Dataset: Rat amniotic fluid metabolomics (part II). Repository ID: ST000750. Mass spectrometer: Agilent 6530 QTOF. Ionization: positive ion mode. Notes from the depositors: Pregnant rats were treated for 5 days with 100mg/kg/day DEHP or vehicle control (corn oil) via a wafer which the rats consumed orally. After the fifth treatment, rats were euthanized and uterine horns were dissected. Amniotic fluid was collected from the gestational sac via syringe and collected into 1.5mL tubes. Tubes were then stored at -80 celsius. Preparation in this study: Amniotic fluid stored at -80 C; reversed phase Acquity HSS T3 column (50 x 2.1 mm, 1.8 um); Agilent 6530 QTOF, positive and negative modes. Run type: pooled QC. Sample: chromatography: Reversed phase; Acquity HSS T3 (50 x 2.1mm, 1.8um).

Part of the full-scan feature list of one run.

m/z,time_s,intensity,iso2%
147.168,29,1.2e4,-
110.009,30,9.2e5,14
151.035,30,4.3e5,14
223.989,30,6.7e4,-
225.987,30,2.1e4,-
224.990,30,1.9e4,-
128.020,30,1.2e4,-
146.165,30,1.9e5,-
147.113,31,5.5e5,-
130.086,31,1.1e5,-
203.222,31,5.8e4,-
133.097,31,3.7e4,-
215.087,31,2.0e4,-
116.070,31,1.5e4,-
84.080,31,1.2e4,-
373.044,31,1.3e4,-
204.957,31,1.3e4,-
64.016,31,1.2e4,-
169.095,32,8.2e4,-
272.945,32,2.1e4,-
408.921,32,1.4e4,-
226.952,32,3.7e5,1
90.977,32,1.6e5,-
158.964,32,1.2e5,-
327.053,32,1.1e5,2
430.916,32,7.2e4,-
362.928,32,6.4e4,-
498.903,32,3.7e4,-
531.016,32,3.6e4,-
259.064,32,3.3e4,-
463.028,32,3.1e4,-
566.891,32,3.0e4,-
242.925,32,2.8e4,-
395.041,32,2.5e4,-
294.940,32,2.3e4,-
634.879,32,2.2e4,-
599.005,32,2.0e4,-
666.992,32,1.7e4,-
734.980,32,1.3e4,-
191.077,33,1.3e5,-
216.923,33,1.2e5,-
218.920,33,4.0e4,-
427.153,34,4.3e4,-
359.164,34,2.1e4,-
595.237,34,1.2e4,-
197.102,35,2.5e4,-
221.164,37,1.5e5,-
193.132,37,8.1e4,-
292.176,37,5.4e4,-
120.045,37,4.6e4,-
104.087,37,4.2e4,-
260.989,37,2.9e4,-
306.192,37,2.3e4,-
196.842,37,1.6e4,-
318.947,37,1.5e4,-
198.840,37,1.5e4,-
74.042,37,1.4e4,-
378.905,37,1.2e4,-
262.987,37,1.2e4,-
61.023,38,4.5e5,-
257.125,38,8.8e4,-
121.051,38,5.0e4,-
279.169,38,1.4e4,-
249.134,38,1.1e5,-
154.038,38,8.9e4,-
320.208,38,4.9e4,-
136.028,38,2.9e4,-
90.037,38,1.8e4,-
132.057,39,5.1e5,-
116.052,39,1.4e6,-
70.050,39,2.8e5,-
138.034,39,1.6e5,-
160.015,39,3.9e4,-
261.195,39,1.9e4,-
132.983,42,1.7e4,-
162.109,42,2.6e4,-
236.995,43,7.0e4,-
258.977,43,1.5e4,-
472.987,43,1.2e4,-
215.013,43,2.5e5,2
175.116,43,4.4e4,-
147.073,43,2.6e4,-
451.005,43,1.8e4,-
429.023,43,1.8e4,-
147.109,44,2.8e4,-
120.068,44,1.2e4,-
135.005,48,3.3e4,-
194.023,48,1.5e4,-
150.167,48,4.7e4,-
136.061,49,1.2e4,-
130.050,50,2.7e5,-
84.044,50,2.5e4,-
259.091,50,1.5e4,-
174.016,51,1.3e4,-
118.086,52,1.6e6,1
72.081,52,1.2e6,-
55.054,52,2.7e4,-
130.084,54,6.0e4,-
148.096,54,2.6e4,-
189.126,54,1.2e4,-
204.120,54,2.3e4,-
226.077,55,1.6e4,-
455.188,55,5.6e4,4
112.050,55,4.4e4,-
250.079,55,2.0e4,-
477.170,55,2.0e4,-
407.189,55,2.0e4,-
228.097,55,1.6e4,-
453.172,55,1.4e4,-
385.207,55,1.2e4,-
192.158,56,7.3e4,-
337.209,56,1.2e4,-
158.117,56,2.6e5,1
180.098,56,2.5e4,-
104.052,57,1.8e5,5
102.054,57,1.3e4,-
150.057,58,2.0e6,5
133.031,58,3.1e5,-
204.062,58,5.4e4,-
56.049,58,1.7e4,-
174.993,58,1.3e4,-
166.058,58,1.9e4,-
154.047,59,2.1e4,-
280.138,60,1.4e4,-
215.015,60,9.4e4,-
254.149,61,1.4e4,-
318.119,61,1.2e4,-
137.047,64,2.4e4,-
123.055,64,2.5e5,-
159.027,64,1.6e4,-
172.040,67,3.0e4,-
166.065,68,1.9e4,-
130.050,70,1.1e5,-
152.032,70,2.6e4,-
84.044,70,1.2e4,-
129.052,71,1.3e5,-
255.133,71,1.4e4,-
132.070,73,1.2e4,-
154.046,74,2.7e4,-
228.083,76,1.3e4,-
165.053,77,4.7e5,1
123.043,77,2.2e4,-
182.080,77,2.8e6,1
136.074,77,2.1e5,-
204.062,77,7.4e4,-
147.043,77,1.6e4,-
126.065,79,2.6e4,-
402.127,85,2.0e4,13
69.070,85,1.2e4,-
132.102,88,6.1e6,1
86.097,88,2.7e6,-
154.084,88,5.8e4,-
432.239,93,3.0e4,-
133.208,93,2.9e4,-
131.075,99,9.6e4,-
154.050,105,4.1e4,-
169.050,105,1.4e4,-
268.105,105,6.9e4,-
269.103,105,1.2e4,-
153.066,106,7.5e4,-
175.048,107,7.4e4,-
137.046,108,2.3e4,-
168.063,108,1.9e4,-
294.155,108,1.7e4,-
291.071,109,1.2e4,-
162.059,110,8.2e5,4
279.101,119,1.6e4,8
297.103,125,1.2e4,-
147.054,125,5.2e4,-
247.129,126,3.5e4,3
209.093,129,2.4e5,3
192.066,129,6.4e4,-
173.078,134,2.2e4,-
84.960,134,2.1e4,-
367.151,135,3.4e4,4
141.959,138,1.6e4,-
125.986,138,6.2e4,-
279.101,140,1.8e4,-
247.093,147,1.8e4,-
250.003,147,1.2e4,-
166.052,148,7.3e6,1
120.048,148,1.6e6,-
149.025,148,6.6e4,3
131.015,148,4.6e4,-
534.164,148,4.6e4,8
103.023,148,1.6e4,-
188.033,148,1.2e5,-
556.148,148,1.3e4,10
132.101,157,1.9e4,-
122.055,157,1.3e5,-
100.074,157,2.1e4,-
232.154,166,7.0e4,2
311.125,167,1.9e4,3
141.959,169,1.7e4,-
150.050,196,6.2e4,-
130.038,196,1.2e4,-
220.118,196,1.3e6,1
242.101,196,7.5e5,2
461.212,196,3.4e5,5
477.177,196,1.5e5,4
129.537,196,1.1e5,3
239.092,196,9.6e4,-
258.067,196,3.5e4,4
483.193,196,1.4e4,8
202.107,196,1.2e4,-
157.084,204,4.4e4,1
146.118,206,2.1e4,-
226.105,210,1.5e4,-
205.098,214,2.3e6,39
188.071,214,1.0e6,-
189.070,214,4.9e5,1
227.080,214,7.3e4,36
409.188,214,6.1e4,77
159.091,214,1.5e4,-
146.061,214,1.3e4,-
204.124,215,2.9e4,-
139.073,223,4.1e4,-
215.096,225,1.2e4,-
157.084,226,8.1e4,2
220.120,232,2.6e5,1
242.101,232,1.4e4,-
207.110,234,1.4e4,-
195.113,248,1.2e4,-
217.098,257,1.1e4,-
210.044,258,1.2e4,-
157.084,260,2.8e4,-
147.058,262,1.5e4,3
136.073,268,1.3e5,-
114.092,268,6.1e4,-
298.097,268,5.2e4,6
246.170,274,2.1e4,-
261.145,275,1.0e5,2
210.044,282,2.2e4,-
183.099,292,1.5e4,-
172.977,299,1.2e4,-
295.130,302,5.9e4,3
84.960,305,4.0e4,-
125.987,305,1.2e5,-
263.127,314,2.7e4,-
201.066,315,1.9e4,9
121.051,318,8.3e5,1
139.061,318,8.2e5,1
138.062,319,1.4e4,-
413.144,339,2.0e4,4
251.104,388,2.2e4,-
197.116,398,1.1e5,-
168.042,464,2.1e4,-
146.061,464,2.8e4,-
219.100,498,1.2e4,-
497.926,500,1.7e4,-
271.080,510,1.1e4,-
234.079,510,3.6e4,-
329.140,511,4.6e5,3
283.134,511,2.0e5,-
311.129,511,1.9e5,4
715.274,511,1.7e5,11
285.149,511,1.2e5,3
369.132,511,1.1e5,4
712.264,511,8.9e4,-
267.139,511,7.2e4,3
182.565,511,7.2e4,-
539.193,511,6.5e4,-
366.123,511,6.3e4,-
343.155,511,3.3e4,6
239.143,511,2.9e4,-
386.636,511,2.8e4,-
364.177,511,2.6e4,-
265.123,511,1.4e4,-
431.102,511,2.0e4,6
213.566,511,1.3e4,-
203.079,512,1.8e4,-
212.085,512,1.6e4,-
331.155,535,4.1e4,4
303.160,535,2.8e4,3
235.087,535,1.7e4,-
285.149,535,1.2e4,4
185.115,603,3.3e4,-
229.142,613,7.3e4,2
229.141,622,6.6e4,-
233.079,639,8.6e4,-
217.048,669,2.2e5,1
163.039,669,4.1e4,2
195.068,669,1.3e4,-
225.111,825,1.6e4,-
172.977,848,1.9e4,-
241.142,850,3.0e4,2
209.115,850,1.5e4,-
236.162,870,1.7e4,-
268.189,871,2.2e4,-
399.179,872,9.4e4,4
317.137,872,1.3e4,5
261.111,873,1.2e4,-
213.147,878,4.5e4,2
238.178,882,1.8e4,-
245.080,900,2.0e4,-
158.154,916,1.7e4,-
180.136,916,1.5e4,-
331.116,948,3.7e4,-
194.558,948,1.4e4,-
244.191,951,1.4e4,-
266.174,951,2.2e4,-
282.205,970,1.4e5,2
250.178,970,8.3e4,2
228.196,970,7.7e4,2
274.274,1022,1.6e4,-
333.168,1039,2.8e4,-
311.186,1039,1.5e4,8
230.248,1064,1.5e4,-
239.162,1079,7.3e4,2
239.162,1091,2.5e4,-
337.106,1092,5.1e5,3
149.060,1092,3.9e4,-
197.552,1092,1.2e4,-
616.178,1099,1.2e5,9
238.112,1104,1.2e4,-
158.998,1109,1.4e4,-
296.220,1122,1.9e4,-
373.164,1129,1.6e4,-
209.190,1132,1.1e4,-
249.183,1132,3.6e4,-
249.183,1147,4.0e4,-
311.155,1147,1.3e4,-
209.190,1148,1.4e4,-
191.179,1148,1.3e4,-
223.206,1148,1.2e4,-
144.586,1148,1.2e4,-
293.209,1162,2.1e4,-
331.188,1163,1.6e4,6
273.183,1172,1.8e4,-
445.332,1173,4.6e4,7
503.335,1173,4.5e4,6
565.306,1173,1.7e4,8
293.209,1174,1.7e4,-
331.189,1178,3.9e4,4
291.196,1178,1.4e4,-
337.235,1181,2.2e4,6
235.170,1183,2.4e4,-
126.985,1186,2.0e4,-
337.236,1191,2.5e4,8
503.336,1193,2.1e5,6
983.679,1193,1.1e5,22
481.354,1194,3.5e5,6
565.305,1194,8.6e4,8
606.331,1194,4.5e4,10
399.179,1205,6.0e4,5
377.196,1205,1.3e4,7
249.185,1205,1.3e4,-
365.137,1206,1.6e4,-
365.137,1230,1.1e5,3
300.290,1234,1.7e4,-
355.227,1235,1.2e4,15
289.155,1236,1.5e4,-
301.142,1241,2.0e5,2
279.161,1241,2.5e4,-
289.155,1244,1.5e4,-
335.127,1245,7.5e4,-
301.142,1250,2.4e5,2
279.160,1250,2.4e4,-
205.086,1251,1.4e4,-
293.208,1268,1.8e4,-
281.210,1273,1.6e4,-
372.346,1275,1.4e4,6
295.224,1282,1.4e4,-
269.209,1282,6.6e4,3
293.210,1289,1.2e4,-
313.235,1289,1.7e4,-
84.960,1290,1.5e5,-
167.013,1291,3.1e4,-
315.193,1291,2.0e4,-
468.309,1294,4.8e4,-
253.632,1294,4.3e4,-
490.290,1294,2.2e4,-
309.205,1303,2.0e6,2
199.170,1303,1.4e5,-
111.117,1303,1.2e5,-
371.177,1303,7.4e4,-
595.419,1303,6.8e4,7
183.602,1303,3.5e4,-
256.086,1303,3.4e4,3
215.059,1303,3.1e4,-
69.070,1303,2.4e4,-
306.198,1303,2.4e4,-
287.222,1303,2.2e4,-
304.249,1303,1.9e4,-
204.115,1303,1.5e4,-
325.180,1303,1.5e4,-
332.280,1303,1.4e4,-
389.149,1303,1.1e4,43
369.384,1304,2.8e4,-
280.159,1305,3.4e4,-
239.133,1306,1.5e4,-
339.160,1306,1.4e4,40
400.379,1306,3.8e4,-
385.379,1306,3.1e4,4
380.257,1306,1.1e4,-
518.324,1307,1.5e4,-
278.640,1307,1.4e4,-
516.307,1310,4.6e4,-
494.325,1310,8.0e4,6
266.640,1310,7.0e4,-
